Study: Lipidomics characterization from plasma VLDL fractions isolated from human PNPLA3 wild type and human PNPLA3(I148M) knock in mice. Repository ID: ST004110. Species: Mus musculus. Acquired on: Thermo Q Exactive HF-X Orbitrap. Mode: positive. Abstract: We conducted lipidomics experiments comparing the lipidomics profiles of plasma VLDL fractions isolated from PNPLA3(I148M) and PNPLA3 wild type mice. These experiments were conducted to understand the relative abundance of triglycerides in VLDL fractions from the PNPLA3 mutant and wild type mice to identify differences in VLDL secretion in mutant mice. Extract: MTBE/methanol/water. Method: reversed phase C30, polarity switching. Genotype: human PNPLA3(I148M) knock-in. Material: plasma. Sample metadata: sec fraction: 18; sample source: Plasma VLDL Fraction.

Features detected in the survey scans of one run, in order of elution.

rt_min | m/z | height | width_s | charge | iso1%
13.85 | 595.523 | 1.0e5 | 41 | - | -
13.86 | 693.687 | 4.3e5 | 14 | 1 | 43
13.86 | 658.541 | 2.2e5 | 8 | 1 | 45
13.86 | 313.162 | 1.4e5 | 72 | - | -
13.86 | 254.169 | 1.1e5 | 16 | - | -
13.86 | 430.364 | 1.1e5 | 11 | - | -
13.88 | 315.122 | 1.6e5 | 230 | - | -
13.88 | 452.358 | 1.6e5 | 65 | - | -
13.89 | 715.667 | 4.4e5 | 16 | 1 | 41
13.89 | 294.939 | 1.0e5 | 38 | - | -
13.91 | 241.070 | 1.1e5 | 43 | - | -
13.91 | 337.198 | 1.1e5 | 7 | - | -
13.91 | 372.280 | 1.0e5 | 8 | - | -
13.91 | 414.270 | 1.0e5 | 11 | - | -
13.92 | 295.249 | 1.2e5 | 25 | - | -
13.92 | 270.156 | 9.9e4 | 32 | - | -
13.93 | 220.935 | 1.2e5 | 20 | - | -
13.95 | 335.219 | 1.1e5 | 31 | - | -
13.95 | 364.305 | 1.1e5 | 14 | - | -
13.96 | 235.119 | 1.0e5 | 11 | - | -
13.99 | 214.180 | 1.3e5 | 69 | - | -
14.01 | 731.607 | 2.0e5 | 9 | - | -
14.01 | 744.591 | 1.2e5 | 4 | - | -
14.01 | 747.566 | 1.0e5 | 37 | - | -
14.02 | 604.552 | 1.3e5 | 14 | - | -
14.02 | 311.219 | 1.1e5 | 9 | - | -
14.02 | 341.230 | 1.0e5 | 7 | - | -
14.02 | 329.029 | 9.9e4 | 20 | - | -
14.04 | 233.154 | 1.4e5 | 22 | - | -
14.04 | 243.019 | 1.2e5 | 12 | - | -
14.04 | 305.157 | 1.2e5 | 11 | - | -
14.05 | 226.012 | 1.9e5 | 34 | - | -
14.05 | 297.203 | 1.7e5 | 65 | - | -
14.05 | 258.156 | 1.4e5 | 34 | - | -
14.05 | 263.187 | 1.1e5 | 16 | - | -
14.05 | 207.149 | 1.1e5 | 15 | - | -
14.05 | 339.052 | 1.0e5 | 15 | - | -
14.07 | 736.577 | 1.5e5 | 8 | - | -
14.07 | 518.515 | 1.4e5 | 25 | - | -
14.07 | 268.102 | 1.2e5 | 25 | - | -
14.07 | 266.148 | 1.2e5 | 40 | - | -
14.08 | 293.172 | 1.6e5 | 160 | - | -
14.08 | 810.601 | 1.2e5 | 8 | - | -
14.08 | 343.245 | 1.1e5 | 7 | - | -
14.10 | 339.214 | 1.3e5 | 61 | - | -
14.11 | 689.644 | 9.9e4 | 7 | - | -
14.13 | 203.150 | 1.2e5 | 26 | - | -
14.13 | 210.170 | 1.2e5 | 8 | - | -
14.13 | 224.908 | 1.0e5 | 7 | - | -
14.13 | 285.192 | 1.0e5 | 6 | - | -
14.14 | 782.568 | 3.1e5 | 11 | 1 | 38
14.14 | 216.146 | 1.4e5 | 73 | - | -
14.14 | 204.159 | 1.3e5 | 75 | - | -
14.14 | 740.579 | 1.1e5 | 11 | - | -
14.16 | 716.552 | 1.5e5 | 75 | - | -
14.16 | 255.145 | 1.4e5 | 153 | - | -
14.16 | 353.230 | 1.3e5 | 35 | - | -
14.16 | 291.254 | 1.3e5 | 69 | - | -
14.16 | 230.175 | 1.2e5 | 36 | - | -
14.16 | 629.503 | 1.1e5 | 31 | - | -
14.16 | 430.364 | 1.0e5 | 13 | - | -
14.16 | 372.280 | 1.0e5 | 14 | - | -
14.17 | 243.156 | 2.1e5 | 75 | - | -
14.17 | 226.099 | 1.4e5 | 55 | - | -
14.17 | 542.427 | 1.4e5 | 57 | - | -
14.17 | 265.177 | 1.3e5 | 12 | - | -
14.17 | 478.481 | 1.2e5 | 22 | - | -
14.17 | 356.909 | 1.2e5 | 57 | - | -
14.17 | 786.685 | 1.2e5 | 36 | - | -
14.17 | 546.286 | 1.1e5 | 31 | - | -
14.17 | 337.161 | 1.1e5 | 11 | - | -
14.17 | 761.670 | 1.0e5 | 10 | - | -
14.17 | 414.270 | 9.9e4 | 27 | - | -
14.18 | 453.325 | 1.8e5 | 391 | - | -
14.18 | 432.238 | 1.1e5 | 12 | - | -
14.18 | 238.166 | 1.1e5 | 35 | - | -
14.20 | 251.125 | 1.5e5 | 34 | - | -
14.20 | 337.138 | 1.4e5 | 67 | - | -
14.20 | 476.307 | 1.1e5 | 22 | - | -
14.21 | 513.420 | 1.6e5 | 244 | - | -
14.21 | 287.183 | 1.0e5 | 38 | - | -
14.21 | 215.139 | 1.0e5 | 6 | - | -
14.23 | 245.172 | 1.8e5 | 78 | - | -
14.23 | 241.070 | 1.3e5 | 19 | - | -
14.23 | 551.241 | 1.1e5 | 17 | - | -
14.23 | 392.288 | 1.1e5 | 9 | - | -
14.23 | 279.157 | 1.0e5 | 33 | - | -
14.24 | 792.553 | 2.0e5 | 7 | 1 | 59
14.24 | 576.557 | 1.4e5 | 23 | - | -
14.24 | 512.301 | 1.2e5 | 25 | - | -
14.27 | 634.541 | 4.8e5 | 7 | 1 | 48
14.27 | 207.085 | 1.6e5 | 69 | - | -
14.27 | 730.683 | 1.2e5 | 16 | - | -
14.27 | 353.193 | 1.1e5 | 10 | - | -
14.27 | 788.608 | 1.0e5 | 9 | - | -
14.29 | 381.149 | 1.1e5 | 29 | - | -
14.29 | 321.204 | 1.1e5 | 8 | - | -
14.29 | 305.029 | 9.9e4 | 6 | - | -
14.30 | 393.335 | 1.6e5 | 55 | - | -
14.30 | 537.395 | 1.4e5 | 11 | - | -
14.32 | 294.939 | 1.0e5 | 5 | - | -
14.32 | 259.152 | 1.0e5 | 9 | - | -
14.32 | 330.031 | 1.0e5 | 7 | - | -
14.33 | 327.202 | 1.0e5 | 12 | - | -
14.38 | 267.157 | 1.5e5 | 83 | - | -
14.39 | 559.518 | 2.5e5 | 14 | - | -
14.39 | 265.177 | 1.1e5 | 29 | - | -
14.39 | 201.123 | 1.0e5 | 4 | - | -
14.41 | 537.536 | 3.4e5 | 14 | 1 | 39
14.41 | 832.583 | 1.9e5 | 11 | - | -
14.41 | 323.219 | 1.2e5 | 15 | - | -
14.42 | 251.223 | 1.4e5 | 88 | - | -
14.42 | 429.319 | 1.2e5 | 34 | - | -
14.42 | 313.996 | 1.2e5 | 4 | - | -
14.42 | 215.175 | 1.2e5 | 67 | - | -
14.42 | 392.288 | 1.2e5 | 7 | - | -
14.42 | 665.461 | 1.0e5 | 10 | - | -
14.42 | 476.307 | 1.0e5 | 8 | - | -
14.43 | 381.340 | 1.5e5 | 32 | - | -
14.43 | 338.217 | 1.3e5 | 48 | - | -
14.43 | 235.192 | 1.3e5 | 46 | - | -
14.45 | 307.249 | 1.3e5 | 86 | - | -
14.45 | 211.144 | 1.0e5 | 8 | - | -
14.46 | 265.003 | 1.7e5 | 386 | - | -
14.46 | 409.255 | 1.5e5 | 12 | - | -
14.46 | 561.572 | 9.9e4 | 13 | - | -
14.46 | 270.156 | 9.9e4 | 16 | - | -
14.48 | 1067.944 | 2.5e5 | 6 | - | -
14.48 | 615.488 | 2.3e5 | 271 | - | -
14.48 | 665.600 | 2.3e5 | 11 | - | -
14.48 | 1096.971 | 2.1e5 | 8 | 1 | 82
14.48 | 719.650 | 1.8e5 | 67 | - | -
14.48 | 421.352 | 1.7e5 | 41 | - | -
14.48 | 218.108 | 1.6e5 | 67 | - | -
14.48 | 408.332 | 1.6e5 | 89 | - | -
14.48 | 246.222 | 1.5e5 | 7 | - | -
14.48 | 239.080 | 1.4e5 | 16 | - | -
14.48 | 364.305 | 1.4e5 | 6 | - | -
14.48 | 293.209 | 1.3e5 | 128 | - | -
14.48 | 251.459 | 1.3e5 | 7 | - | -
14.48 | 487.361 | 1.3e5 | 11 | - | -
14.48 | 240.171 | 1.3e5 | 71 | - | -
14.48 | 251.710 | 1.1e5 | 4 | - | -
14.48 | 277.202 | 1.1e5 | 41 | - | -
14.48 | 321.264 | 1.1e5 | 16 | - | -
14.48 | 343.045 | 1.1e5 | 7 | - | -
14.48 | 219.086 | 1.0e5 | 18 | - | -
14.49 | 1041.929 | 3.7e5 | 10 | - | -
14.49 | 245.963 | 2.8e5 | 8 | - | -
14.49 | 1158.013 | 2.8e5 | 8 | 1 | 78
14.49 | 246.214 | 1.9e5 | 7 | - | -
14.49 | 245.971 | 1.8e5 | 8 | - | -
14.49 | 224.906 | 1.7e5 | 25 | - | -
14.49 | 1053.927 | 1.4e5 | 5 | - | -
14.49 | 1008.950 | 1.4e5 | 7 | - | -
14.49 | 1113.970 | 1.1e5 | 6 | - | -
14.49 | 230.175 | 1.0e5 | 6 | - | -
14.51 | 998.887 | 2.6e5 | 10 | 1 | 59
14.51 | 233.154 | 1.2e5 | 13 | - | -
14.52 | 261.066 | 3.7e5 | 395 | - | -
14.52 | 209.165 | 1.3e5 | 78 | - | -
14.54 | 1004.846 | 3.1e5 | 12 | - | -
14.54 | 1007.940 | 1.8e5 | 8 | - | -
14.54 | 1051.971 | 1.7e5 | 8 | 1 | 102
14.54 | 323.183 | 1.3e5 | 8 | - | -
14.54 | 279.157 | 1.2e5 | 12 | - | -
14.54 | 1048.974 | 1.2e5 | 5 | - | -
14.54 | 208.133 | 1.2e5 | 17 | - | -
14.54 | 294.228 | 1.1e5 | 13 | - | -
14.54 | 353.230 | 1.1e5 | 10 | - | -
14.54 | 667.662 | 1.1e5 | 6 | - | -
14.55 | 1022.962 | 1.6e5 | 6 | - | -
14.55 | 961.892 | 1.4e5 | 9 | 1 | 68
14.55 | 268.102 | 1.2e5 | 9 | - | -
14.55 | 263.187 | 1.1e5 | 18 | - | -
14.57 | 207.149 | 1.3e5 | 5 | - | -
14.57 | 331.209 | 1.2e5 | 22 | - | -
14.57 | 311.256 | 1.2e5 | 7 | - | -
14.57 | 266.147 | 1.1e5 | 20 | - | -
14.60 | 808.583 | 3.1e5 | 10 | 1 | 50
14.60 | 333.240 | 1.3e5 | 30 | - | -
14.60 | 246.243 | 1.3e5 | 70 | - | -
14.60 | 595.524 | 1.1e5 | 47 | - | -
14.60 | 414.270 | 1.1e5 | 30 | - | -
14.60 | 629.503 | 1.1e5 | 7 | - | -
14.61 | 203.150 | 1.3e5 | 14 | - | -
14.61 | 736.641 | 1.1e5 | 8 | - | -
14.61 | 256.191 | 1.1e5 | 5 | - | -
14.62 | 494.476 | 1.2e5 | 22 | - | -
14.62 | 228.117 | 1.2e5 | 27 | - | -
14.62 | 235.192 | 1.2e5 | 22 | - | -
14.62 | 277.202 | 1.1e5 | 14 | - | -
14.62 | 546.286 | 9.9e4 | 6 | - | -
14.64 | 339.051 | 1.1e5 | 8 | - | -
14.65 | 768.554 | 3.5e5 | 8 | 1 | 57
14.65 | 222.135 | 1.3e5 | 106 | - | -
14.68 | 392.288 | 1.0e5 | 6 | - | -
14.70 | 211.144 | 1.1e5 | 7 | - | -
14.70 | 565.481 | 1.0e5 | 11 | - | -
14.71 | 648.563 | 1.5e5 | 11 | - | -
